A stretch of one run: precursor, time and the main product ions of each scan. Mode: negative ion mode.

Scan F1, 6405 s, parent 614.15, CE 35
467.63 ... 15.9 / 468.79 ... 17.8 / 469.91 ... 14.5 / 525.00 ... 14.9 / 540.84 ... 14.1 / 569.62 ... 39.1 / 570.73 ... 13.6 / 593.68 ... 100.0

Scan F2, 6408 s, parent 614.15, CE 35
216.00 ... 4.0 / 305.88 ... 7.4 / 467.57 ... 33.9 / 468.79 ... 15.3 / 507.81 ... 9.0 / 510.68 ... 8.0 / 511.93 ... 4.6 / 514.63 ... 2.2 / 523.60 ... 81.0 / 524.95 ... 9.3 / 526.78 ... 19.1 / 539.66 ... 15.7 / 541.87 ... 21.0 / 567.90 ... 11.4 / 568.66 ... 12.9 / 569.70 ... 100.0 / 570.80 ... 57.4 / 577.52 ... 16.9 / 583.91 ... 12.5 / 584.83 ... 49.6 / 602.87 ... 7.1 / 605.64 ... 18.8

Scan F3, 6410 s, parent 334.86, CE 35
103.05 ... 2.1 / 144.90 ... 5.1 / 147.04 ... 7.5 / 188.93 ... 59.8 / 190.88 ... 59.2 / 261.01 ... 7.3 / 290.90 ... 100.0 / 298.92 ... 1.8 / 303.00 ... 6.2 / 308.60 ... 3.3

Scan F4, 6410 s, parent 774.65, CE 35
482.86 ... 15.2 / 628.44 ... 100.0 / 629.09 ... 4.5 / 756.49 ... 11.4

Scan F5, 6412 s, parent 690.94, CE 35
544.76 ... 55.3 / 567.03 ... 49.8 / 600.15 ... 21.7 / 600.86 ... 52.6 / 617.02 ... 26.9 / 644.57 ... 26.9 / 645.83 ... 21.7 / 646.62 ... 56.6 / 647.90 ... 31.1 / 667.32 ... 75.0 / 668.39 ... 100.0 / 672.49 ... 48.1

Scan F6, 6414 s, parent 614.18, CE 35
307.86 ... 10.3 / 468.71 ... 100.0 / 480.33 ... 56.8 / 507.87 ... 10.9 / 523.75 ... 66.7 / 524.94 ... 23.9 / 542.51 ... 40.4 / 569.49 ... 18.7 / 570.67 ... 36.8

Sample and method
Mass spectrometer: LTQ-FT (Thermo Fisher Scientific)
This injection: blank injection
Data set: LC-MS analysis of parsley
